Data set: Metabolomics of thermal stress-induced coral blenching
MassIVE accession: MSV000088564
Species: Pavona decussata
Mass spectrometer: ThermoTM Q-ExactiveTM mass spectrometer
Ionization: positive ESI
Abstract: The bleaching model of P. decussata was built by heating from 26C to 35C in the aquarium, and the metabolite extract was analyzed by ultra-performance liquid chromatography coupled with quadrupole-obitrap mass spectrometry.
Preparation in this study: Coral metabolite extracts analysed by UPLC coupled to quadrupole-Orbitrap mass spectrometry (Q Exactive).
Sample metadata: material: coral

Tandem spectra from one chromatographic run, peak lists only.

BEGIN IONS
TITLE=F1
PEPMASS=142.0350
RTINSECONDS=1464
56.9429 19
72.9376 49
84.9601 22
90.9481 34
100.0246 19
105.0036 18
113.9639 100
118.0350 10
128.0193 37
131.9743 72
END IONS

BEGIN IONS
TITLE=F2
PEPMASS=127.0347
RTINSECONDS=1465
56.9655 8
84.9601 100
99.0035 12
102.9705 26
105.0036 8
113.0191 53
116.9722 9
117.0398 8
120.9810 15
127.0346 20
END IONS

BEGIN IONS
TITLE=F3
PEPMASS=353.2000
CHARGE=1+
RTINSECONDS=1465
56.9653 1
84.9601 73
86.0968 1
102.9706 15
120.9811 5
259.1219 2
277.1323 3
321.2103 1
339.2201 6
353.1999 100
END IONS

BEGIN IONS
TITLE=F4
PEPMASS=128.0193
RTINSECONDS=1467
69.0703 7
99.0035 13
100.0246 9
105.0035 13
113.0191 72
113.9637 10
115.0148 100
116.9720 12
118.0350 7
128.0193 12
END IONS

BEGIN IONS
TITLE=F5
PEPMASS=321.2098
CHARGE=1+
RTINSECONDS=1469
56.9655 2
57.0704 1
97.9644 1
97.9697 1
110.9714 1
110.9776 1
149.0129 1
168.9805 1
299.9417 1
321.2101 100
END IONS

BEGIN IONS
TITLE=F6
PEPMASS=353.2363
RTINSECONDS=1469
65.0860 5
84.9589 54
102.9692 13
259.1217 8
277.1326 7
321.2100 28
339.2208 100
340.2239 14
343.2518 5
353.2407 5
END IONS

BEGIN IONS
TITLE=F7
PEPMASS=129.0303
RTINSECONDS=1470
55.0550 4
69.0704 10
83.0859 4
99.0036 4
105.0036 3
113.0192 32
115.0148 100
116.9722 4
127.0347 25
129.0298 4
END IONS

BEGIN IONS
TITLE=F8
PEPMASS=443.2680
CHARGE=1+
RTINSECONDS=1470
149.0121 3
323.2253 19
341.2364 100
342.2394 11
359.2468 65
360.2502 6
377.2579 3
397.2623 19
415.2732 8
443.2681 27
END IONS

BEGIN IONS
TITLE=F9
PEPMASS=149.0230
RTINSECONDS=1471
56.9654 2
84.9601 100
102.9705 28
105.9633 2
111.0235 3
120.9809 14
121.0285 4
125.0027 2
138.9914 2
149.0233 33
END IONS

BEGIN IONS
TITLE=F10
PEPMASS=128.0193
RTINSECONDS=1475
69.0704 8
84.9600 5
99.0035 12
100.0247 10
105.0034 14
113.0191 70
113.9636 9
115.0147 100
116.9722 12
128.0191 9
END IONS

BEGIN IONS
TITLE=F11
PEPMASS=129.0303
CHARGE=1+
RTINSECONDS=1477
69.0704 10
83.0858 4
88.9529 4
99.0034 3
105.0033 4
113.0191 32
115.0147 100
116.9722 5
127.0346 27
129.0303 5
END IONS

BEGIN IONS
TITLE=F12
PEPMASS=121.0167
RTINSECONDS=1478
60.9583 15
84.9602 26
88.9530 100
88.9908 9
102.9704 8
106.0043 16
106.9635 35
107.0011 39
111.0233 11
121.0166 12
END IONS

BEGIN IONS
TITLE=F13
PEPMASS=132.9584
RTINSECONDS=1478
68.9827 12
86.9931 30
90.9480 7
91.0244 8
101.0086 4
104.9636 5
105.0036 100
109.0350 4
119.0191 65
123.0140 34
END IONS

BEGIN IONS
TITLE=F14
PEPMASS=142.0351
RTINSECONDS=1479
56.9429 22
72.9376 58
84.9601 26
90.9481 35
100.0247 21
105.0036 22
108.9585 12
113.9639 100
128.0193 43
131.9743 74
END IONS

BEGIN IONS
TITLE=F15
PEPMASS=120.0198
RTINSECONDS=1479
68.9825 9
84.9600 13
86.9931 19
88.9529 39
91.0545 29
105.0035 100
106.0042 32
106.9636 13
107.0010 15
120.0200 10
END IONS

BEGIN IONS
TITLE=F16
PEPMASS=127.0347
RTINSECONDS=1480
56.9654 8
84.9601 100
99.0035 12
102.9706 29
105.0037 5
113.0191 52
116.9721 9
117.0398 6
120.9811 14
127.0346 21
END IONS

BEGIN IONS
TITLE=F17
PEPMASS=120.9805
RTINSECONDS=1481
60.9583 15
84.9601 17
88.9530 100
88.9909 12
97.0079 7
104.9482 7
106.0043 19
106.9634 31
107.0011 43
111.0234 13
END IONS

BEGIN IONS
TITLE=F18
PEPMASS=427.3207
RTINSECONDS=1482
57.0706 39
69.0704 100
71.0860 18
83.0860 37
86.0969 18
104.1073 17
184.0736 16
267.1744 62
285.1848 17
427.3181 73
END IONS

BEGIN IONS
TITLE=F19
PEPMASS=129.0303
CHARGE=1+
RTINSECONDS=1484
55.0549 4
69.0704 10
83.0859 4
88.9530 4
105.0035 4
113.0191 29
115.0148 100
116.9720 4
127.0347 25
129.0304 5
END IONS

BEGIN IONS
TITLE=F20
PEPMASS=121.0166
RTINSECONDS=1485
60.9583 14
84.9601 26
88.9530 100
88.9906 8
97.0082 9
106.0043 20
106.9635 28
107.0012 43
111.0236 13
121.0167 14
END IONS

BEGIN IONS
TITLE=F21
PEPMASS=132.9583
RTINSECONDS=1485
68.9827 12
72.9376 4
86.9931 31
90.9481 6
91.0244 7
104.9636 5
105.0036 100
106.0043 4
119.0191 65
123.0140 32
END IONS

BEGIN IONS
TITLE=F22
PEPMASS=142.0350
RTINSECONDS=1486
56.9429 21
72.9376 52
84.9601 24
90.9481 33
100.0247 21
105.0036 20
113.9639 100
118.0351 11
128.0194 41
131.9743 73
END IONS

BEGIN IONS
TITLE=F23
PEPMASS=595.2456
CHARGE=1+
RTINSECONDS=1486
201.0071 5
264.9688 11
282.9796 27
300.9903 21
313.2050 8
331.2155 7
357.0173 7
369.2317 5
375.0271 10
595.2454 100
END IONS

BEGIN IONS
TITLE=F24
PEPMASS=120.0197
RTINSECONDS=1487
84.9602 12
86.9931 26
87.9938 8
88.9529 34
91.0546 30
105.0036 100
106.0043 30
106.9635 9
107.0011 15
120.0199 10
END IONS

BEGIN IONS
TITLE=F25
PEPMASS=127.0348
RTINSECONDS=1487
56.9654 9
84.9601 100
99.0036 17
102.9706 27
105.0035 8
113.0191 59
116.9722 9
117.0398 6
120.9810 17
127.0346 26
END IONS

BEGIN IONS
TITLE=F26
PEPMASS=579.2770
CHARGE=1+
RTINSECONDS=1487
230.9940 9
281.0175 10
305.0179 8
333.2479 12
341.0417 23
353.2661 100
354.2695 8
371.2652 7
519.2472 15
579.2713 61
END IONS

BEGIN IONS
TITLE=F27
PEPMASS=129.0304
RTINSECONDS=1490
55.0549 3
69.0704 9
83.0859 4
99.0036 3
105.0035 3
113.0191 31
115.0147 100
116.9721 4
127.0346 26
129.0302 5
END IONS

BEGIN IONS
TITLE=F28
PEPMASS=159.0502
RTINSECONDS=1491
51.9405 7
72.9375 8
84.9601 100
102.9706 27
113.9638 30
117.0400 22
120.9810 14
131.9742 30
135.0503 24
145.0347 64
END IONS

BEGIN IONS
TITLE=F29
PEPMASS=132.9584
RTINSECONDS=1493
68.9827 12
86.9931 33
90.9481 7
91.0244 7
101.0086 4
104.9637 4
105.0035 100
106.0042 4
119.0191 66
123.0140 32
END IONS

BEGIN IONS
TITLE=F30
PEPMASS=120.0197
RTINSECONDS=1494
68.9826 9
84.9600 11
86.9931 23
87.9939 10
88.9530 33
91.0546 32
105.0036 100
106.0043 40
106.9636 10
107.0012 15
END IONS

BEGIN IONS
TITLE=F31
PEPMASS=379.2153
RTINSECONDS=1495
57.0704 2
69.0703 1
71.0858 1
84.9601 38
102.9705 8
120.9811 2
147.1169 1
347.2258 2
365.2353 2
379.2153 100
END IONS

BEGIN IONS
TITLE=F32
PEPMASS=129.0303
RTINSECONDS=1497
55.0549 4
69.0704 10
83.0860 4
99.0034 4
105.0035 4
113.0191 30
115.0148 100
116.9721 4
127.0347 26
129.0303 4
END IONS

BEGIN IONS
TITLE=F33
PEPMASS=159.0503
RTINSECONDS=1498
72.9377 8
84.9600 100
102.9705 28
105.0035 7
113.9638 29
117.0397 24
120.9809 15
131.9741 25
135.0502 18
145.0346 62
END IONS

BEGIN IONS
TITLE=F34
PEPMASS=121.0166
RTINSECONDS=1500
60.9583 14
84.9601 23
88.9530 100
88.9906 8
97.0079 9
106.0043 13
106.9635 30
107.0011 45
111.0235 11
121.0166 10
END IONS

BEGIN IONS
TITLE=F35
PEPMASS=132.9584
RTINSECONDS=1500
68.9827 13
86.9931 32
90.9481 6
91.0244 8
101.0086 4
104.9636 5
105.0035 100
109.0349 5
119.0191 67
123.0140 31
END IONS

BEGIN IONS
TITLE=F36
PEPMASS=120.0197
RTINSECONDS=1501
68.9827 7
84.9601 11
86.9931 27
88.9530 44
91.0546 26
105.0036 100
106.0042 33
106.9636 15
107.0010 14
120.0202 10
END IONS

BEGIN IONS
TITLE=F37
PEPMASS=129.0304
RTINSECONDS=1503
69.0704 9
83.0860 4
88.9530 4
99.0035 4
105.0036 4
113.0191 31
115.0147 100
116.9719 4
127.0346 27
129.0302 4
END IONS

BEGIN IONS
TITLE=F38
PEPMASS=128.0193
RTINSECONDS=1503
69.0703 7
99.0035 15
100.0246 10
105.0035 17
113.0191 71
113.9636 7
115.0147 100
116.9720 11
123.0138 6
128.0193 10
END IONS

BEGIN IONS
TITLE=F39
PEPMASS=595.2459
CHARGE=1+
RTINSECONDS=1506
201.0069 4
264.9685 8
282.9793 22
300.9901 17
313.2045 6
331.2149 5
369.2323 6
375.0281 3
535.2234 4
595.2459 100
END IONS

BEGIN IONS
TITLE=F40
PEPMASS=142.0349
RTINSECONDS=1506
56.9429 22
72.9376 50
84.9601 22
90.9481 32
100.0247 23
105.0035 22
113.9639 100
118.0350 13
128.0193 44
131.9743 71
END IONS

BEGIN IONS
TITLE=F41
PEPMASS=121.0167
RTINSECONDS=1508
60.9582 17
84.9602 17
88.9530 100
88.9908 10
97.0078 8
106.0043 16
106.9636 33
107.0011 52
111.0233 10
121.0167 12
END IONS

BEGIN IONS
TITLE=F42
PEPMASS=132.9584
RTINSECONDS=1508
68.9827 10
86.9931 30
90.9481 6
91.0244 7
101.0086 4
104.9638 4
105.0036 100
109.0349 4
119.0191 65
123.0140 32
END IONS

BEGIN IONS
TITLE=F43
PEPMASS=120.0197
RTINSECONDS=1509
60.9583 8
68.9826 12
84.9605 13
86.9931 28
88.9529 40
91.0546 30
105.0035 100
106.0043 34
106.9636 14
107.0011 18
END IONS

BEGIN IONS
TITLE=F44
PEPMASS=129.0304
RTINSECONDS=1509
55.0549 3
69.0704 8
88.9530 4
99.0036 3
105.0035 4
113.0191 29
115.0148 100
116.9720 4
127.0346 23
129.0304 4
END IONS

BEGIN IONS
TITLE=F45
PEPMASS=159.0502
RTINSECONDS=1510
72.9377 10
84.9601 100
102.9705 32
113.9640 30
117.0399 24
119.9512 8
120.9811 13
131.9744 24
135.0502 21
145.0347 60
END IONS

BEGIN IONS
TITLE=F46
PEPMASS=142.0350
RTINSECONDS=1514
56.9428 19
72.9375 51
84.9600 22
90.9480 34
100.0246 20
105.0035 17
113.9638 100
118.0350 11
128.0192 36
131.9742 70
END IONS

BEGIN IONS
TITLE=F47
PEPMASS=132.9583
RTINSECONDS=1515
68.9826 11
72.9376 4
86.9930 30
90.9480 8
91.0243 7
104.9636 5
105.0035 100
109.0347 4
119.0190 64
123.0139 32
END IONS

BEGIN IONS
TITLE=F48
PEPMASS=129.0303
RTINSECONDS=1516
55.0549 4
69.0704 10
83.0860 4
88.9530 4
105.0037 4
113.0191 33
115.0148 100
116.9721 4
127.0347 23
129.0301 4
END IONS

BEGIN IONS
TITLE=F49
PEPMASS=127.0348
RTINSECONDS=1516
56.9654 8
84.9601 100
99.0036 14
102.9705 29
105.0035 6
113.0192 52
116.9721 8
117.0398 7
120.9810 14
127.0347 22
END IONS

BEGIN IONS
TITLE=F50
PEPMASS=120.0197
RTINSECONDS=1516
68.9827 9
84.9601 15
86.9932 25
88.9530 44
91.0547 28
105.0036 100
106.0042 28
106.9634 12
107.0010 15
120.0200 9
END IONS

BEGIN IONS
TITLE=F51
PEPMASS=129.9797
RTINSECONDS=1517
69.0704 13
84.9601 59
88.9530 13
102.9705 15
113.0191 34
115.0148 100
116.9722 17
117.9799 6
120.9808 9
127.0346 24
END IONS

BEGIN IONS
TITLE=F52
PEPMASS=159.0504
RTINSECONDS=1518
72.9377 8
84.9601 100
90.9481 8
102.9705 30
113.9640 31
117.0398 21
120.9807 17
131.9742 24
135.0502 22
145.0346 59
END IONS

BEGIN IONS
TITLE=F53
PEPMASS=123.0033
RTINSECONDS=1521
58.9539 5
79.0548 6
80.9930 4
81.0703 4
97.0078 37
99.0035 100
108.9904 4
111.0233 21
113.0191 100
117.0138 5
END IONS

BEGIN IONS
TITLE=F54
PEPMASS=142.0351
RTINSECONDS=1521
56.9429 22
72.9376 52
84.9601 20
90.9480 30
100.0247 19
105.0035 18
113.9639 100
118.0350 10
128.0193 36
131.9743 69
END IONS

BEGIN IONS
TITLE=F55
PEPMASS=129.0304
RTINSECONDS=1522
69.0704 8
83.0859 4
88.9529 4
99.0036 5
105.0036 5
113.0191 32
115.0148 100
116.9720 4
127.0346 24
129.0304 4
END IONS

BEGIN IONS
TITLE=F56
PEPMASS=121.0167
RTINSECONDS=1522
60.9583 16
84.9602 30
88.9530 100
88.9907 8
102.9704 10
106.0044 19
106.9635 30
107.0011 48
111.0234 9
121.0161 12
END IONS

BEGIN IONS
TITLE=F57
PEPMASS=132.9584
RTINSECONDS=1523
68.9827 14
72.9376 5
86.9931 37
90.9480 8
91.0244 7
101.0087 5
104.9636 5
105.0035 100
119.0191 71
123.0140 32
END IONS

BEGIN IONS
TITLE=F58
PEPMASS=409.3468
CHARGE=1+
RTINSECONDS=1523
69.0704 61
83.0858 46
95.0858 46
97.1015 55
109.1015 58
199.1476 47
211.1476 57
253.1952 40
293.2262 56
391.3362 100
END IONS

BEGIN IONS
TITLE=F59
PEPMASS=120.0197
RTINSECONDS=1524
68.9826 8
84.9601 14
86.9931 25
88.9530 41
91.0546 26
105.0036 100
106.0042 31
106.9633 14
107.0012 17
120.0202 9
END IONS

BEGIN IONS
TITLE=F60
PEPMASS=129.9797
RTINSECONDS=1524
69.0704 9
84.9601 60
88.9530 13
102.9706 17
113.0192 31
115.0148 100
116.9720 17
117.9802 5
120.9807 9
127.0346 24
END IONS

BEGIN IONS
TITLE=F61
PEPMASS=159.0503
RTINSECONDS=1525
72.9375 9
84.9601 100
90.9481 7
102.9705 28
113.9638 29
117.0397 21
120.9808 14
131.9742 25
135.0501 20
145.0345 53
END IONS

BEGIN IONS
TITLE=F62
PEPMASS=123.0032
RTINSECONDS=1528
58.9539 8
79.0545 4
80.9933 3
81.0704 9
97.0079 31
99.0035 100
108.9900 4
111.0234 22
113.0191 95
117.0137 4
END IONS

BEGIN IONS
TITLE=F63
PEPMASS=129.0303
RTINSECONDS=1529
55.0548 4
69.0704 8
83.0858 4
88.9529 4
99.0036 4
105.0034 4
113.0190 31
115.0147 100
116.9718 4
127.0346 25
END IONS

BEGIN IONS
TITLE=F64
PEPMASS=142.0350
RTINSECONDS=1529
56.9428 22
72.9376 53
84.9601 20
90.9480 28
100.0246 16
105.0035 15
113.9638 100
118.0351 10
128.0193 36
131.9742 64
END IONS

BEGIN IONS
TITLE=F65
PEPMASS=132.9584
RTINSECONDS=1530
68.9826 11
72.9376 4
86.9930 33
90.9480 8
91.0243 7
104.9635 5
105.0035 100
109.0347 5
119.0190 68
123.0139 31
END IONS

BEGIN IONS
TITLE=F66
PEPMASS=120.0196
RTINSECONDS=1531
68.9829 10
84.9600 11
86.9932 23
88.9531 35
91.0546 20
105.0036 100
106.0042 32
106.9637 12
107.0009 17
120.0198 9
END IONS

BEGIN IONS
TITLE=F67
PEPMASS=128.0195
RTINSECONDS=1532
84.9600 5
99.0035 15
100.0244 10
105.0035 14
113.0191 77
113.9639 10
115.0147 100
116.9721 11
118.0346 6
128.0195 11
END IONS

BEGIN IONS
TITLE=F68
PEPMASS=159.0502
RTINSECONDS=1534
72.9375 11
84.9601 100
90.9482 8
102.9705 26
113.9639 34
117.0397 22
120.9809 14
131.9742 25
135.0502 19
145.0346 51
END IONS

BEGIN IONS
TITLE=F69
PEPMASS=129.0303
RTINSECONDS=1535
69.0704 9
83.0859 4
88.9529 4
99.0033 4
105.0035 5
113.0191 33
115.0147 100
116.9721 5
127.0346 26
129.0303 5
END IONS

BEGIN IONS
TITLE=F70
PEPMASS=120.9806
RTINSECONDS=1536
60.9584 13
84.9602 22
88.9529 100
88.9907 12
97.0078 7
104.9482 7
106.0044 21
106.9635 28
107.0011 47
111.0234 12
END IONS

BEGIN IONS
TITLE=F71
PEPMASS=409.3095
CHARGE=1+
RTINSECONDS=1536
57.0705 10
67.0546 8
81.0701 13
93.0701 11
95.0858 13
107.0856 10
109.1013 10
121.1011 11
133.1009 12
409.3085 100
END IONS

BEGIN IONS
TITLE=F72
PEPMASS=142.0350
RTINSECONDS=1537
56.9429 25
72.9376 55
84.9601 26
90.9481 29
100.0247 18
105.0036 18
113.9639 100
118.0351 10
128.0194 32
131.9743 66
END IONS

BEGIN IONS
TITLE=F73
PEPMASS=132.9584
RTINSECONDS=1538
68.9826 13
72.9375 4
86.9930 34
90.9480 7
91.0243 8
104.9636 5
105.0035 100
106.0041 5
119.0190 68
123.0139 33
END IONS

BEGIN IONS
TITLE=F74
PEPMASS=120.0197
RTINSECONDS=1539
68.9826 9
84.9601 10
86.9930 22
88.9530 46
91.0545 29
105.0035 100
106.0042 27
106.9635 14
107.0012 15
120.0200 8
END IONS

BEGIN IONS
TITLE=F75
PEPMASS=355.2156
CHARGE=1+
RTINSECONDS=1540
56.9655 1
84.9601 100
91.0578 2
102.9705 23
120.9809 8
323.2254 17
324.2302 2
341.2361 79
342.2392 10
355.2153 65
END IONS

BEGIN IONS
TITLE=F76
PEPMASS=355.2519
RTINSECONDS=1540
56.9654 3
57.0704 1
84.9601 100
102.9705 22
120.9809 10
138.9909 1
323.2249 16
324.2296 2
341.2360 82
342.2396 11
END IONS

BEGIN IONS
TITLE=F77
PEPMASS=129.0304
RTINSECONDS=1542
55.0549 4
69.0704 10
83.0859 4
99.0034 4
105.0034 4
113.0191 34
115.0147 100
116.9719 4
127.0346 26
129.0303 3
END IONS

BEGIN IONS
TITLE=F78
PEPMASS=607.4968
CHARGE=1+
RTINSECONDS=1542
323.2250 20
324.2283 2
341.2361 100
342.2398 9
355.2497 2
359.2466 66
360.2499 6
364.2522 2
377.2575 2
382.2630 1
END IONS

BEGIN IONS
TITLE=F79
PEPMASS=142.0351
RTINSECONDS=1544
56.9429 22
72.9376 53
84.9601 20
90.9481 34
100.0246 19
105.0035 18
108.9586 11
113.9639 100
128.0194 36
131.9743 71
END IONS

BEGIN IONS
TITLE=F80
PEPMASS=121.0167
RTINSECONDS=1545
60.9584 19
84.9602 30
88.9529 100
88.9907 10
93.0704 9
106.0041 26
106.9634 37
107.0012 45
111.0235 11
121.0169 18
END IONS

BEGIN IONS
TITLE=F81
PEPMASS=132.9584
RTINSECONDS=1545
68.9826 9
72.9376 4
86.9931 28
90.9480 7
91.0243 7
104.9635 5
105.0035 100
109.0348 4
119.0190 64
123.0139 33
END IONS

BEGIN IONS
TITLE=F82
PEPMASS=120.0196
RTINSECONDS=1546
68.9825 6
84.9600 13
86.9931 26
88.9530 40
91.0243 6
91.0546 24
105.0035 100
106.0042 30
106.9636 12
107.0009 15
END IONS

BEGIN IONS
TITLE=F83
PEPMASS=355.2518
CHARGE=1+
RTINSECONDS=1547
67.0664 2
84.9559 5
84.9616 30
102.9722 8
120.9826 2
323.2253 20
324.2310 2
338.3409 5
341.2365 100
342.2400 14
END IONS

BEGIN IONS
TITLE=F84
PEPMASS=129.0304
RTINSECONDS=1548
69.0705 9
83.0861 4
88.9531 4
99.0036 4
105.0035 4
113.0191 29
115.0148 100
116.9723 4
127.0347 25
129.0303 4
END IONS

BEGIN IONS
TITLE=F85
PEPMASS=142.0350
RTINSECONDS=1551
56.9429 20
72.9376 52
84.9601 24
90.9480 31
100.0246 19
105.0035 17
113.9639 100
118.0350 10
128.0193 37
131.9743 67
END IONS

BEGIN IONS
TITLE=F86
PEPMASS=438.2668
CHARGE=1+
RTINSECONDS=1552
100.0759 5
392.2592 6
396.3332 5
406.3167 10
408.2557 9
409.2774 6
410.2713 100
411.2750 13
424.3271 11
438.2673 8
END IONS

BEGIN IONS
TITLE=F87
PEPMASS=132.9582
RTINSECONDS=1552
68.9826 13
72.9376 5
86.9930 33
90.9480 7
91.0243 7
104.9635 5
105.0035 100
109.0348 5
119.0190 66
123.0139 31
END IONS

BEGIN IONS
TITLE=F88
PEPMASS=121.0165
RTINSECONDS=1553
60.9582 17
84.9600 20
88.9529 100
88.9906 9
97.0080 9
106.0042 16
106.9635 31
107.0010 42
111.0235 11
121.0166 9
END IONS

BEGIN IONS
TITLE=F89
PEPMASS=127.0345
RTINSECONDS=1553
56.9654 9
84.9601 100
85.9634 5
99.0035 12
102.9705 28
113.0191 54
113.9639 5
116.9720 9
120.9809 16
127.0346 20
END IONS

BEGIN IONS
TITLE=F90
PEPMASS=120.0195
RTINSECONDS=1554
68.9827 8
84.9602 14
86.9931 23
87.9938 8
88.9530 42
91.0546 29
105.0035 100
106.0042 34
106.9634 13
107.0012 15
END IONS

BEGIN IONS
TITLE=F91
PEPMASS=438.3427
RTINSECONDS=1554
69.0705 3
100.0758 4
123.1171 3
392.2626 4
396.3318 5
406.3160 10
408.2538 9
410.2712 100
411.2743 16
424.3292 7
END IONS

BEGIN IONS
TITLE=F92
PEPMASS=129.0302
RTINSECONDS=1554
69.0704 8
83.0860 4
88.9528 4
99.0035 3
105.0035 4
113.0191 33
115.0147 100
116.9719 4
127.0345 25
129.0303 4
END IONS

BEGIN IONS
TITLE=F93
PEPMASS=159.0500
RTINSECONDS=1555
72.9375 11
84.9600 100
90.9479 11
102.9706 28
113.9639 38
117.0398 25
120.9808 16
131.9742 28
135.0502 23
145.0346 68
END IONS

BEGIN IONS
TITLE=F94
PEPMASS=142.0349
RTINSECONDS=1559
56.9429 22
72.9376 51
84.9601 21
90.9481 31
100.0247 20
105.0036 18
113.9639 100
118.0352 11
128.0194 37
131.9743 67
END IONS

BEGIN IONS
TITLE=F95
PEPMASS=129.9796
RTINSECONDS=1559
69.0705 9
84.9601 64
88.9530 13
102.9706 17
113.0192 31
115.0148 100
116.9722 17
117.9801 6
120.9810 10
127.0347 24
END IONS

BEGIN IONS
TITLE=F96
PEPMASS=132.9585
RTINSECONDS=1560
68.9827 12
72.9376 5
86.9931 32
90.9481 7
91.0244 7
104.9636 4
105.0036 100
109.0348 4
119.0191 64
123.0140 30
END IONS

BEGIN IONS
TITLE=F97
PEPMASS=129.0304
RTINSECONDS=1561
69.0704 8
83.0860 3
88.9530 4
99.0035 4
105.0034 3
113.0192 31
115.0148 100
116.9721 4
127.0347 26
129.0299 4
END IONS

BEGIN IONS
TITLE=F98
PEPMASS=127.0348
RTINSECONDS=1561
56.9654 10
84.9601 100
99.0035 16
102.9706 28
105.0035 7
113.0191 62
116.9720 8
117.0399 7
120.9809 16
127.0346 25
END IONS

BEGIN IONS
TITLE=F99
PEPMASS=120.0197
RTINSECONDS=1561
84.9603 13
86.9932 23
87.9940 7
88.9530 47
91.0548 24
105.0036 100
106.0043 37
106.9634 14
107.0013 14
120.0204 8
END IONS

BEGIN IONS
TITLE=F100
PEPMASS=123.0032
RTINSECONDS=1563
58.9539 5
79.0544 5
80.9929 3
81.0702 6
97.0079 32
99.0035 100
108.9904 5
111.0234 18
113.0191 91
117.0139 5
END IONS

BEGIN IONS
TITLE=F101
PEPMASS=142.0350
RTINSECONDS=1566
56.9429 22
72.9376 50
84.9601 23
90.9481 30
100.0247 20
105.0036 16
113.9639 100
118.0352 11
128.0194 33
131.9743 63
END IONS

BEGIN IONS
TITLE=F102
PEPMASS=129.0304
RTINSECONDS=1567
69.0704 7
83.0861 3
88.9530 4
99.0036 4
105.0035 4
113.0191 29
115.0147 100
116.9719 4
127.0346 25
129.0299 4
END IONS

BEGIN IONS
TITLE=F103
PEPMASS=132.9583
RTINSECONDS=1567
68.9826 12
72.9376 4
86.9931 33
90.9480 7
91.0244 6
104.9635 5
105.0035 100
109.0348 4
119.0190 64
123.0139 31
END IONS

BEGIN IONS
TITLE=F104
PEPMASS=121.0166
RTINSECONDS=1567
60.9583 15
84.9601 19
88.9530 100
88.9906 6
97.0078 7
106.0042 18
106.9634 39
107.0011 30
111.0235 11
121.0165 10
END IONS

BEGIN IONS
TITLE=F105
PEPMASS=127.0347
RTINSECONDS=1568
56.9654 10
84.9601 100
99.0036 14
102.9705 26
105.0035 8
113.0191 62
116.9718 9
117.0397 6
120.9810 14
127.0346 23
END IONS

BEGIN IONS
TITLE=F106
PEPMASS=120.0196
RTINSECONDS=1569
68.9827 8
84.9602 14
86.9932 27
88.9529 37
91.0546 29
105.0035 100
106.0043 30
106.9635 13
107.0010 17
120.0200 9
END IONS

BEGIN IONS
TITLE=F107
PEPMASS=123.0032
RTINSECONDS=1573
58.9539 7
79.0548 4
80.9932 3
81.0704 4
97.0079 37
99.0036 100
108.9903 4
111.0235 23
113.0191 100
117.0140 5
END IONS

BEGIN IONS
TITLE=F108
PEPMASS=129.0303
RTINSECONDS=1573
55.0549 4
69.0704 6
88.9530 3
99.0036 4
105.0035 4
113.0191 31
115.0148 100
116.9723 3
127.0346 24
129.0303 4
END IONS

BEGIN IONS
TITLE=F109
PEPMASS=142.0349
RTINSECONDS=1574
56.9428 24
72.9376 49
84.9601 28
90.9480 31
100.0246 18
105.0036 17
113.9638 100
118.0351 10
128.0193 36
131.9742 64
END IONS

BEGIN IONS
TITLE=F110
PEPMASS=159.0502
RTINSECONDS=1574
72.9375 11
84.9601 100
90.9481 8
102.9705 26
113.9638 37
117.0396 21
120.9808 18
131.9742 26
135.0503 22
145.0345 58
END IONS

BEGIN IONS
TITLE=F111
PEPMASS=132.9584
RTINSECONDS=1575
68.9827 13
72.9376 5
86.9931 33
90.9481 8
91.0244 7
101.0086 5
104.9637 5
105.0036 100
119.0191 67
123.0140 30
END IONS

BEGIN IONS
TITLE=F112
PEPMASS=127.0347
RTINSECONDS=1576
56.9654 8
84.9601 100
99.0036 11
102.9705 26
105.0035 6
113.0191 48
116.9721 8
117.0398 5
120.9810 15
127.0346 20
END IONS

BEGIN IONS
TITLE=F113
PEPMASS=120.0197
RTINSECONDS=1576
68.9825 9
84.9601 13
86.9930 25
88.9529 45
91.0546 27
105.0035 100
106.0043 35
106.9638 11
107.0012 17
120.0201 9
END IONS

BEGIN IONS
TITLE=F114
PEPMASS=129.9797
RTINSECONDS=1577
55.0549 5
69.0704 13
84.9601 58
88.9530 12
102.9706 18
113.0192 37
115.0148 100
116.9722 15
120.9810 9
127.0347 25
END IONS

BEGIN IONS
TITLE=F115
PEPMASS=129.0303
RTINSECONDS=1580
55.0549 3
69.0704 8
83.0861 3
88.9529 4
105.0034 4
113.0192 30
115.0148 100
116.9720 4
127.0346 25
129.0302 4
END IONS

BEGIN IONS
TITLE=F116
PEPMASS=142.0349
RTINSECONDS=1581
56.9428 25
72.9376 51
84.9600 25
90.9480 31
100.0246 19
105.0035 18
113.9638 100
118.0350 12
128.0193 39
131.9742 68
END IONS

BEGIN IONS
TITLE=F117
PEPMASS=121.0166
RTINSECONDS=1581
60.9583 14
67.0082 10
84.9602 15
88.9530 100
97.0080 10
106.0044 16
106.9635 37
107.0011 32
111.0238 13
121.0167 9
END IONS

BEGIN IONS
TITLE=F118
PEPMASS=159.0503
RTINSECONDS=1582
84.9601 100
90.9483 10
102.9705 29
105.0036 10
113.9639 41
117.0398 30
120.9808 16
131.9741 26
135.0502 29
145.0346 81
END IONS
